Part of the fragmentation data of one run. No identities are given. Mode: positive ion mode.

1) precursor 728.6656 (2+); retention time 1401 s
60.0809  4%
105.0698  29%
117.0697  11%
122.0959  6%
131.0854  14%
145.1004  5%
169.1008  4%
187.1472  3%
207.7824  3%
215.1809  3%
337.2873  4%
355.2982  13%
382.3885  5%
384.3257  100%
386.3419  27%
401.3519  45%
647.6329  8%
665.5969  7%

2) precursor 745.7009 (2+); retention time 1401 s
60.0809  12%
91.9916  6%
105.0697  36%
106.0731  11%
117.0698  10%
122.0963  7%
131.0850  15%
145.1013  8%
355.2983  13%
384.3259  100%
385.3290  32%
386.3410  30%
387.3448  39%
401.3527  58%
402.3561  11%
403.3674  6%
404.3691  10%
665.5954  13%

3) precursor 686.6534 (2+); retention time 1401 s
105.0698  86%
106.0730  17%
117.0699  11%
122.0962  11%
131.0856  15%
132.0887  4%
145.1010  7%
355.3015  6%
356.3023  7%
358.3087  4%
384.3257  35%
385.3285  50%
386.3413  88%
387.3445  100%
401.3528  12%
402.3551  16%
403.3670  12%
404.3713  13%

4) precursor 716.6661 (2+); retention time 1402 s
105.0697  57%
106.0733  4%
117.0697  10%
122.0965  8%
131.0855  10%
201.1636  4%
355.2980  11%
358.3104  15%
372.3266  5%
375.3352  4%
384.3255  70%
386.3412  100%
387.3454  13%
388.3486  6%
401.3525  35%
403.3672  23%
667.6153  6%
668.0476  3%

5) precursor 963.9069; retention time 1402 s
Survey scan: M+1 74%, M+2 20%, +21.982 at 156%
71.0580  2%
100.1120  38%
117.1386  4%
121.0115  2%
168.9330  2%
169.7906  3%
187.1787  2%
364.3564  20%
381.3833  100%
645.5255  4%
645.6289  80%

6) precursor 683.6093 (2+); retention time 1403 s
100.1120  65%
101.1152  17%
105.0697  29%
117.0697  14%
117.1384  10%
131.0854  22%
143.0156  5%
145.1011  8%
355.2989  15%
364.3558  10%
365.3608  21%
366.3624  16%
381.3834  40%
382.3867  82%
383.3897  67%
384.3256  100%
401.3520  30%
647.6356  91%

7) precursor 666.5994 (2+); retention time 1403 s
55.0545  3%
83.0854  5%
95.0854  2%
100.1120  100%
101.1153  15%
117.1385  20%
118.1416  2%
364.3577  10%
365.3596  15%
366.3722  11%
367.3763  17%
381.3840  48%
382.3865  70%
383.3990  50%
384.3229  3%
384.4023  63%
385.3296  3%
648.6481  76%

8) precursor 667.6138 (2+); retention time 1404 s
100.1121  50%
101.1152  12%
105.0698  91%
117.0698  15%
117.1383  10%
131.0853  20%
355.2977  9%
366.3669  10%
367.3742  10%
381.3817  17%
382.3864  31%
383.3929  37%
384.3260  51%
384.4002  33%
385.4058  25%
386.3412  100%
401.3523  8%
649.6492  50%

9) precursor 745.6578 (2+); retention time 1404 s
60.0809  13%
105.0700  35%
106.0732  6%
117.0697  15%
122.0965  6%
131.0852  16%
145.1012  7%
355.2993  14%
356.2999  6%
384.3255  100%
385.3275  31%
386.3409  31%
387.3448  38%
401.3539  59%
402.3545  17%
403.3664  7%
404.3711  10%
665.6002  17%

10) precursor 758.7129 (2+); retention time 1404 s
58.0653  7%
74.0964  100%
105.0698  34%
122.0962  6%
131.0859  7%
145.1014  5%
159.1161  4%
215.5164  5%
355.2983  8%
384.3258  69%
386.3408  16%
401.3521  31%
412.3569  5%
414.3721  70%
431.3985  13%
477.3927  4%
482.7808  5%
695.6464  7%

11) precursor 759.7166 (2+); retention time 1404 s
58.0654  7%
59.0606  100%
60.3742  5%
74.0963  59%
97.0760  6%
105.0698  30%
106.0731  7%
312.9064  5%
355.2995  7%
384.3260  26%
385.3277  23%
386.3440  8%
401.3529  11%
402.3540  19%
414.3703  29%
415.3761  26%
432.3993  6%
577.3739  6%

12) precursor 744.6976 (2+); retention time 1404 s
59.0606  11%
60.0559  6%
60.0809  15%
105.0698  51%
117.0698  10%
122.0964  6%
131.0851  11%
145.1009  4%
355.2979  10%
382.3105  6%
384.2762  4%
384.3254  76%
386.3411  100%
399.3364  7%
400.3564  6%
401.3519  41%
403.3670  24%
667.6097  9%

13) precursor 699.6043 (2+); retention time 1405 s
91.9985  7%
105.0698  64%
117.0697  19%
122.0964  16%
131.0855  20%
145.1010  10%
155.0852  7%
159.1167  7%
355.2991  12%
367.2992  9%
382.3089  26%
384.3254  100%
399.3362  25%
400.3129  8%
400.3571  14%
401.3522  33%
417.3456  14%
663.5815  7%

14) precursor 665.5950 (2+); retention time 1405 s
55.0545  2%
83.0855  5%
95.0855  2%
100.1120  100%
105.0699  3%
117.1385  21%
364.3567  23%
366.3726  25%
381.3835  100%
383.3990  100%
384.3253  4%
647.6442  64%

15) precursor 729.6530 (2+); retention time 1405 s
105.0698  65%
117.0699  33%
120.0808  7%
122.0963  8%
131.0854  34%
145.1012  13%
173.1320  7%
355.2987  14%
383.3318  8%
384.3257  100%
385.3285  30%
386.3409  28%
387.3448  7%
401.3531  40%
402.3559  9%
403.3687  10%
412.3565  61%
429.3844  27%

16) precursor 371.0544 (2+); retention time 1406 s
57.0701  2%
71.0855  5%
101.0596  10%
111.0440  11%
116.9678  41%
118.9834  3%
129.0546  18%
134.9785  2%
147.0652  8%
159.0148  2%
184.8557  3%
192.8965  2%
195.0360  100%
198.1851  2%
268.9502  7%
310.9971  5%
325.3281  2%
329.0070  3%

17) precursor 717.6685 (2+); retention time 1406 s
105.0698  100%
117.0696  18%
122.0964  22%
131.0856  28%
355.2975  15%
372.3249  30%
382.3104  21%
384.3260  98%
385.3271  25%
386.3409  24%
387.3451  41%
399.3362  23%
400.3184  14%
401.3517  41%
402.3553  12%
404.3709  11%
417.3483  31%
681.5906  9%

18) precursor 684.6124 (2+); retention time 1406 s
100.1121  31%
101.1153  13%
105.0699  49%
106.0732  10%
117.0698  21%
122.0966  10%
131.0855  30%
355.2982  14%
381.3833  11%
382.3875  27%
383.3898  40%
384.3254  67%
384.3910  13%
385.3285  100%
386.3417  24%
401.3537  23%
402.3553  31%
648.6360  45%

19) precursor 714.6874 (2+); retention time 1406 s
105.0698  48%
106.0731  3%
109.1012  2%
122.0963  6%
131.0853  4%
355.2999  3%
358.3093  3%
384.3263  10%
385.3293  7%
386.3414  100%
387.3453  5%
401.3545  3%
402.3574  3%
403.3683  12%
414.3721  16%
415.3753  18%

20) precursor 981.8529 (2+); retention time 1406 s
69.0698  35%
79.0542  29%
81.0697  51%
83.0856  31%
83.4006  26%
90.1220  26%
93.0700  40%
95.0856  61%
105.0697  38%
119.0856  31%
121.1013  32%
135.1164  36%
263.4937  32%
384.3260  100%
606.5408  39%
675.2211  29%
734.8759  31%
968.8500  33%

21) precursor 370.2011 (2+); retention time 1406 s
70.0651  3%
84.0808  8%
86.0600  4%
107.0489  2%
110.0968  1%
121.0652  2%
133.0653  3%
145.0646  2%
163.0756  2%
198.1850  3%
198.2023  2%
199.1879  3%
324.3261  2%
325.3297  9%
328.1549  10%
352.1901  3%
370.2010  100%
389.2704  2%

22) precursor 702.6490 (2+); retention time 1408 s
105.0698  35%
106.0730  5%
117.0697  17%
122.0965  5%
131.0856  21%
132.0889  6%
145.1011  8%
187.1483  5%
355.2988  11%
356.3025  13%
358.3105  13%
367.2991  5%
368.3026  6%
384.3257  74%
385.3290  100%
401.3521  35%
402.3553  48%
666.6019  13%

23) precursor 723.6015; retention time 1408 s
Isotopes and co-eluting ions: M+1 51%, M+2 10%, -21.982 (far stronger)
58.9371  2%
59.0493  4%
59.0605  2%
60.0809  2%
250.8522  2%
495.2659  2%
723.6002  100%

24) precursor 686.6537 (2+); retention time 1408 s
105.0698  96%
106.0732  17%
117.0698  13%
118.0732  4%
122.0964  11%
131.0853  16%
132.0887  5%
145.1010  6%
355.2986  4%
356.3026  8%
384.3257  36%
385.3291  49%
386.3411  85%
387.3446  100%
401.3527  11%
402.3552  12%
403.3676  11%
404.3718  13%

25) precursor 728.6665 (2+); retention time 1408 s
52.1952  3%
93.2544  3%
105.0698  29%
117.0698  10%
122.0959  4%
131.0853  16%
145.1005  4%
241.4415  4%
259.3408  3%
272.2003  3%
355.2983  9%
382.3841  5%
384.3259  100%
386.3401  27%
387.3468  5%
401.3517  42%
647.6317  9%
665.5932  5%

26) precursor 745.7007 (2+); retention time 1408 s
60.0557  5%
60.0809  11%
105.0697  44%
106.0730  5%
117.0698  12%
122.0961  8%
131.0856  13%
355.2983  12%
384.3254  100%
385.3287  29%
386.3413  40%
387.3443  42%
401.3529  54%
402.3554  12%
403.3695  5%
404.3705  5%
665.5944  18%
668.6182  6%

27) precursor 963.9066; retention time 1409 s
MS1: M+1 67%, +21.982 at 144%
81.0699  2%
100.1120  37%
117.1384  4%
133.1017  2%
304.0763  2%
364.3570  20%
381.3833  100%
387.3539  3%
590.5577  3%
645.6282  83%
945.0547  3%

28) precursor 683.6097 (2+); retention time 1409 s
100.1119  63%
101.1153  20%
105.0697  31%
117.0698  19%
117.1383  15%
131.0856  21%
145.1010  13%
355.2983  15%
364.3569  14%
365.3605  20%
366.3644  15%
381.3828  40%
382.3866  89%
383.3901  64%
384.3254  98%
386.3416  6%
401.3518  36%
647.6350  100%

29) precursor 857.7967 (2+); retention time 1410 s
67.0539  30%
69.0701  30%
77.5563  17%
80.8200  17%
81.0698  45%
83.0853  37%
89.6876  19%
93.0699  26%
95.0850  19%
97.1014  27%
109.1008  20%
135.1164  29%
173.9199  17%
486.5010  24%
558.5170  100%
578.5123  28%
586.5485  50%
763.2314  22%

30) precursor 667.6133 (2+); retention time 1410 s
100.1120  52%
101.1154  16%
105.0698  100%
117.0699  15%
117.1384  12%
131.0852  20%
355.2989  8%
365.3607  8%
366.3698  9%
367.3755  9%
381.3835  12%
382.3868  35%
383.3933  36%
384.3260  47%
384.4021  35%
385.4057  24%
386.3408  96%
649.6497  50%

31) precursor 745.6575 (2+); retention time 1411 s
59.0494  5%
60.0809  9%
91.9913  7%
105.0697  41%
117.0702  10%
122.0962  8%
131.0855  14%
355.2977  11%
384.3257  100%
385.3307  28%
386.3414  31%
387.3447  43%
401.3526  56%
402.3575  15%
403.3686  10%
404.3723  6%
665.5918  16%
668.6125  5%

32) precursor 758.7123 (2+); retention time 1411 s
58.0652  13%
74.0964  100%
91.9978  5%
105.0699  50%
117.0699  9%
131.0854  15%
145.1007  8%
355.3027  9%
384.3255  73%
386.3408  18%
401.3520  39%
412.3537  7%
414.3728  87%
431.3988  16%
540.7933  5%
627.7627  5%
638.7498  5%
665.2286  6%

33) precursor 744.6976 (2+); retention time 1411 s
59.0605  9%
60.0557  7%
60.0809  17%
105.0698  46%
117.0701  11%
122.0962  7%
131.0853  14%
355.2986  10%
382.3104  5%
384.3256  83%
386.3410  100%
399.3358  7%
400.3593  5%
401.3521  39%
403.3676  31%
417.3442  6%
663.5797  4%
667.6121  10%

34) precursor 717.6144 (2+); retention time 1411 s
105.0698  87%
117.0702  16%
122.0959  18%
131.0856  32%
145.1013  13%
355.2992  14%
372.3246  25%
382.3096  23%
384.3255  100%
385.3289  22%
386.3419  30%
387.3438  37%
399.3377  21%
400.3203  14%
401.3518  41%
402.3535  10%
417.3464  27%
663.5798  11%

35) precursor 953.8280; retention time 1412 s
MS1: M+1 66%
67.0542  85%
69.0699  72%
81.0698  100%
83.0852  42%
85.1011  34%
93.0701  58%
95.0854  96%
97.1009  39%
105.0698  48%
109.1011  55%
119.0853  32%
121.1011  69%
131.0854  55%
135.1168  38%
488.8095  33%
580.5309  47%
606.5396  94%
654.5430  45%

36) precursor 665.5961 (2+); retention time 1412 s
55.0543  2%
83.0855  5%
100.1119  100%
105.0694  2%
117.1385  20%
364.3570  23%
366.3725  25%
381.3832  97%
383.3989  100%
384.3246  4%
647.6441  63%

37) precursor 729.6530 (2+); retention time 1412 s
105.0698  61%
117.0697  29%
122.0966  9%
131.0853  34%
145.1012  11%
355.2984  18%
367.2986  6%
383.3295  12%
384.3253  100%
385.3294  25%
386.3417  34%
387.3477  7%
401.3518  43%
402.3530  14%
403.3658  11%
412.3566  76%
429.3835  27%
693.6284  9%

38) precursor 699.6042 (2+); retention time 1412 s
97.1010  7%
105.0005  6%
105.0699  76%
117.0697  14%
122.0969  24%
131.0855  20%
145.1014  9%
355.2999  11%
367.2975  6%
382.3088  29%
384.3254  100%
399.3362  22%
400.3140  9%
400.3570  19%
401.3523  35%
417.3474  14%
663.5814  9%
681.5945  8%

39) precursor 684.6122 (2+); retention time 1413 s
100.1122  29%
101.1156  16%
105.0698  59%
117.0693  20%
131.0852  28%
355.2968  11%
356.3018  15%
366.3631  12%
381.3822  15%
382.3860  39%
383.3896  41%
384.3253  85%
384.3913  15%
385.3282  100%
386.3409  20%
401.3540  30%
402.3570  38%
648.6379  58%

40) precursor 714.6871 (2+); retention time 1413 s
74.0963  2%
105.0698  63%
106.0732  4%
117.0696  4%
122.0964  6%
131.0855  5%
358.3077  2%
384.3256  9%
385.3304  8%
386.3411  100%
387.3452  3%
401.3521  3%
402.3568  3%
403.3679  20%
414.3717  15%
415.3771  17%
431.3985  2%

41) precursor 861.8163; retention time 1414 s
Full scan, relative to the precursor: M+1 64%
67.0539  37%
69.0697  53%
81.0695  70%
83.0856  48%
86.9772  43%
93.0698  49%
94.1103  46%
95.0856  81%
109.1009  63%
121.1010  68%
135.1174  61%
427.4430  45%
433.8635  48%
562.5319  71%
578.5115  72%
590.5608  100%

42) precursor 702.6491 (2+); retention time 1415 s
105.0699  36%
106.0733  7%
117.0697  18%
122.0965  5%
131.0854  24%
132.0889  7%
145.1009  10%
173.1327  4%
355.3002  14%
356.3023  13%
358.3097  16%
367.2988  4%
368.3024  6%
384.3257  77%
385.3288  100%
401.3522  33%
402.3553  41%
666.5990  11%

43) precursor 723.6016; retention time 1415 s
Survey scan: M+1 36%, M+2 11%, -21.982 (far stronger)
59.0494  2%
59.0606  5%
77.8786  1%
90.9405  1%
91.9976  3%
208.9802  1%
213.8514  2%
327.2352  2%
350.4068  2%
358.2557  2%
483.1945  2%
495.2719  2%
723.5998  100%

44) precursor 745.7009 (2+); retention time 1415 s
60.0808  11%
105.0698  35%
106.0731  7%
117.0697  12%
131.0854  16%
145.1013  6%
201.1640  5%
355.2979  16%
367.2989  7%
384.3255  100%
385.3268  26%
386.3415  29%
387.3448  38%
401.3521  49%
402.3564  15%
403.3683  5%
404.3723  9%
665.5955  14%

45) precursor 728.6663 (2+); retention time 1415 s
60.0806  3%
105.0699  29%
109.1012  3%
117.0700  8%
122.0960  5%
131.0854  14%
145.1007  4%
197.1326  3%
201.1625  3%
355.3001  13%
367.2990  4%
383.3923  4%
384.3258  100%
386.3412  22%
401.3524  42%
403.3658  5%
527.7129  3%
665.5924  5%

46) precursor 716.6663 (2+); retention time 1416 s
60.0809  6%
105.0699  52%
117.0697  7%
122.0963  9%
131.0853  13%
169.4171  3%
201.1647  3%
355.2987  12%
358.3097  17%
367.2997  4%
372.3255  6%
384.3258  62%
386.3415  100%
387.3404  11%
388.3477  6%
401.3524  34%
403.3670  23%
667.6124  5%

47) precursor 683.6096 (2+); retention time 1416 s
100.1120  61%
101.1153  21%
105.0698  34%
117.0698  17%
117.1385  10%
131.0855  23%
145.1015  9%
355.2990  13%
364.3550  9%
365.3602  24%
366.3628  13%
367.2982  6%
381.3833  39%
382.3869  92%
383.3900  59%
384.3258  100%
401.3529  27%
647.6349  88%

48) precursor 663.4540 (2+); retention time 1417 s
57.0703  8%
65.4700  4%
72.8301  4%
90.6637  4%
100.1119  39%
112.1997  4%
117.1385  10%
154.1286  4%
167.5443  4%
276.0396  4%
364.3565  16%
381.3833  75%
383.1386  17%
439.2040  63%
495.2650  100%
551.3284  46%
607.3857  8%
645.6250  24%

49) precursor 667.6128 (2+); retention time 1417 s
100.1120  60%
101.1155  15%
105.0698  79%
117.0693  13%
117.1385  10%
131.0853  14%
145.1012  8%
355.2980  8%
365.3589  9%
367.3752  10%
381.3839  15%
382.3860  35%
383.3929  27%
384.3270  40%
384.4009  32%
385.4065  20%
386.3412  100%
649.6506  45%

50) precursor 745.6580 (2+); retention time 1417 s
60.0555  5%
60.0809  11%
105.0698  46%
106.0732  5%
117.0699  9%
122.0968  7%
131.0853  15%
145.1014  7%
355.2992  12%
384.3256  100%
385.3293  34%
386.3413  36%
387.3438  45%
401.3529  69%
402.3557  19%
403.3686  8%
404.3723  12%
665.5977  15%

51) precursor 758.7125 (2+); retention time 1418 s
58.0652  9%
74.0964  100%
91.9982  4%
105.0698  48%
117.0699  8%
122.0961  6%
131.0855  13%
145.1012  6%
210.3705  5%
215.1803  5%
355.2984  10%
384.3258  74%
386.3411  19%
401.3517  35%
414.3725  82%
431.3978  17%
554.8796  5%
695.6392  6%

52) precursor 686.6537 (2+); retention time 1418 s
105.0697  84%
106.0731  17%
117.0698  12%
118.0733  4%
122.0963  10%
131.0855  16%
145.1008  6%
355.2993  5%
356.3035  8%
384.3256  36%
385.3287  53%
386.3411  93%
387.3444  100%
401.3526  11%
402.3559  14%
403.3681  12%
404.3709  17%
668.6158  4%

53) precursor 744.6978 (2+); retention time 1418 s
59.0606  8%
60.0558  6%
60.0809  17%
95.0853  4%
105.0698  57%
117.0698  10%
122.0962  7%
131.0853  16%
145.1010  8%
355.2984  10%
382.3101  6%
384.3257  79%
386.3412  100%
399.3352  6%
400.3580  6%
401.3506  33%
403.3680  28%
667.6099  6%

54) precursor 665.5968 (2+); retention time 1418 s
55.0545  3%
83.0855  5%
100.1120  98%
105.0699  2%
117.1385  22%
364.3571  25%
366.3724  21%
381.3835  100%
383.3991  94%
384.3258  5%
647.6441  65%

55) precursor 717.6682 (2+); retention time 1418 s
105.0698  89%
117.0696  17%
122.0961  18%
131.0854  27%
145.1013  11%
355.3000  15%
372.3259  24%
382.3087  21%
384.3256  100%
385.3292  28%
386.3405  30%
387.3448  38%
399.3378  21%
400.3207  17%
401.3518  45%
402.3537  14%
417.3465  29%
663.5830  9%

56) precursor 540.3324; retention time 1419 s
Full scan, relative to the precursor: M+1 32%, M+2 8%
119.9193  71%
133.0637  78%
161.0137  100%
164.9322  72%
172.9271  74%
307.1144  75%
308.3842  71%
317.8038  85%
460.3480  87%

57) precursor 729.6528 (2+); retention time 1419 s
105.0698  55%
117.0697  26%
122.0965  9%
131.0853  25%
143.0853  7%
145.1008  9%
173.1321  6%
355.2984  6%
367.2994  6%
383.3298  10%
384.3257  100%
385.3294  25%
386.3409  35%
401.3514  39%
402.3534  8%
403.3674  11%
412.3568  65%
429.3835  21%

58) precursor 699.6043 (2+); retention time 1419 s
91.9985  12%
95.0855  9%
105.0004  13%
105.0698  92%
117.0699  22%
122.0966  17%
131.0856  17%
143.0853  11%
355.2993  17%
367.2963  11%
382.3080  41%
384.3259  100%
399.3351  31%
400.3134  11%
400.3626  31%
401.3520  36%
417.3458  17%
663.5767  13%

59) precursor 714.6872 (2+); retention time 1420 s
83.0854  2%
91.9979  2%
95.0851  2%
97.1010  2%
105.0699  57%
106.0732  3%
117.0696  5%
122.0965  6%
131.0856  4%
358.3107  3%
384.3242  10%
385.3307  8%
386.3412  100%
401.3515  4%
403.3694  18%
414.3717  17%
415.3764  19%
669.6336  2%

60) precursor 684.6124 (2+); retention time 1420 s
100.1120  30%
101.1156  17%
105.0697  55%
117.0700  20%
131.0853  32%
145.1009  11%
355.3000  10%
356.3036  9%
381.3835  16%
382.3855  42%
383.3894  45%
384.3247  67%
384.3919  14%
385.3290  100%
386.3425  21%
401.3524  20%
402.3560  30%
648.6387  45%

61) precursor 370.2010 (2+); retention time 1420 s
59.0491  2%
70.0652  2%
84.0808  10%
86.0597  4%
107.0490  4%
114.0911  1%
133.0647  3%
163.0763  1%
198.1849  5%
199.1885  4%
206.1169  1%
222.1116  3%
234.1148  2%
324.3228  2%
325.3303  7%
328.1535  9%
352.1892  3%
370.2005  100%

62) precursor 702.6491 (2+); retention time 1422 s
105.0697  33%
106.0732  7%
117.0698  17%
118.0732  4%
122.0964  5%
131.0854  24%
132.0891  6%
145.1008  8%
187.1478  4%
355.2989  11%
356.3017  12%
358.3099  15%
375.3366  5%
384.3256  74%
385.3289  100%
401.3521  31%
402.3554  41%
666.5995  13%

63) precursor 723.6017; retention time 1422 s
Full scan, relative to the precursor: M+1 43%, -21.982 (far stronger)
59.0494  3%
59.0606  3%
100.0032  2%
126.1497  2%
138.1283  2%
357.2817  2%
378.7613  2%
484.8166  2%
512.7379  2%
723.5999  100%

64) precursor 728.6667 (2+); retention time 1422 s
91.9981  4%
105.0698  35%
117.0697  14%
122.0959  5%
131.0858  16%
145.1011  7%
187.1481  4%
355.2993  13%
367.2995  7%
382.3893  6%
384.3255  100%
385.3274  4%
386.3405  39%
387.3420  4%
401.3516  45%
403.3694  4%
483.3362  4%
665.5939  7%

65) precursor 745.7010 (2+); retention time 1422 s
60.0558  9%
60.0810  13%
91.9979  6%
105.0697  46%
106.0732  7%
117.0697  12%
122.0967  8%
131.0856  20%
145.1009  8%
355.3001  14%
384.3261  100%
385.3291  38%
386.3409  29%
387.3448  41%
401.3530  68%
402.3530  16%
404.3696  11%
665.5999  18%

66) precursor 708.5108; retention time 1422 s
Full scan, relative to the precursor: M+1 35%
62.0174  6%
99.9253  6%
100.1120  7%
269.1899  6%
269.2185  6%
362.8128  6%
370.1808  6%
381.3872  10%
383.1384  8%
421.1585  6%
422.5136  7%
430.2145  7%
439.2023  35%
495.2646  100%
551.3279  62%
607.3928  36%
657.1433  7%
663.4499  10%

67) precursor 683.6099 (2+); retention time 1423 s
100.1120  56%
101.1153  18%
105.0698  31%
117.0697  18%
117.1385  10%
118.1421  5%
131.0854  21%
145.1011  9%
355.2978  17%
364.3566  9%
365.3602  19%
366.3638  12%
381.3836  39%
382.3867  84%
383.3900  55%
384.3255  100%
401.3524  27%
647.6352  86%

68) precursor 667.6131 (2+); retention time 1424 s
100.1121  58%
101.1154  11%
105.0698  99%
117.0696  12%
117.1387  12%
122.0963  10%
131.0855  19%
145.1010  8%
366.3648  11%
367.3739  10%
381.3827  13%
382.3863  38%
383.3926  37%
384.3256  51%
384.4005  31%
385.4054  28%
386.3411  100%
649.6521  45%

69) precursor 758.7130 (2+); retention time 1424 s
58.0653  9%
74.0963  100%
91.9913  6%
95.0852  4%
105.0700  40%
117.0699  12%
120.0808  5%
122.0965  5%
131.0861  7%
145.1006  5%
308.2868  4%
324.6505  4%
384.3254  68%
386.3398  14%
401.3522  41%
414.3723  74%
431.3973  18%
599.5577  4%

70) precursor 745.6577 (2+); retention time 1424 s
60.0809  9%
105.0699  43%
117.0698  12%
122.0963  9%
131.0857  15%
145.1005  5%
201.1633  6%
355.2991  14%
367.2964  5%
384.3255  100%
385.3286  29%
386.3414  42%
387.3448  45%
401.3521  62%
402.3539  18%
403.3658  8%
404.3709  14%
665.5977  21%

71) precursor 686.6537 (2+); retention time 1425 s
105.0698  87%
106.0731  18%
117.0698  12%
118.0732  4%
122.0964  12%
131.0853  13%
132.0888  3%
145.1011  5%
355.2983  4%
356.3013  7%
384.3252  36%
385.3288  50%
386.3412  88%
387.3445  100%
401.3526  11%
402.3550  13%
403.3676  13%
404.3712  13%

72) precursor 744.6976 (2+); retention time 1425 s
59.0607  10%
60.0559  6%
60.0810  13%
105.0698  50%
117.0699  8%
122.0963  12%
131.0855  15%
145.1010  5%
355.2985  9%
382.3089  6%
384.3255  75%
386.2911  5%
386.3412  100%
399.3349  9%
401.3520  35%
403.3682  26%
663.5796  6%
667.6129  7%

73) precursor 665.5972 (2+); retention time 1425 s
83.0855  5%
95.0855  2%
100.1120  100%
105.0698  2%
117.1385  22%
364.3567  24%
366.3723  25%
381.3834  98%
383.3990  96%
384.3260  4%
647.6440  69%

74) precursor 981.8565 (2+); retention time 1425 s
83.0856  29%
95.0856  32%
105.6895  25%
120.8337  28%
131.0854  36%
144.3719  25%
247.4388  30%
379.2808  28%
384.3251  100%
385.8778  29%
398.5159  29%
401.3509  48%
477.6915  29%
525.3084  30%
695.9153  36%
723.0767  31%
846.5562  30%
939.2723  36%

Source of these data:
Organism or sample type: Homo sapiens
Acquired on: Thermo Q Exactive Orbitrap
Sample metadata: material: lung cancer cells; time: 24 hours; genotype: wild type; method: reversed phase C30, positive mode; strain: A549; sample source: A549 cell line
Dataset: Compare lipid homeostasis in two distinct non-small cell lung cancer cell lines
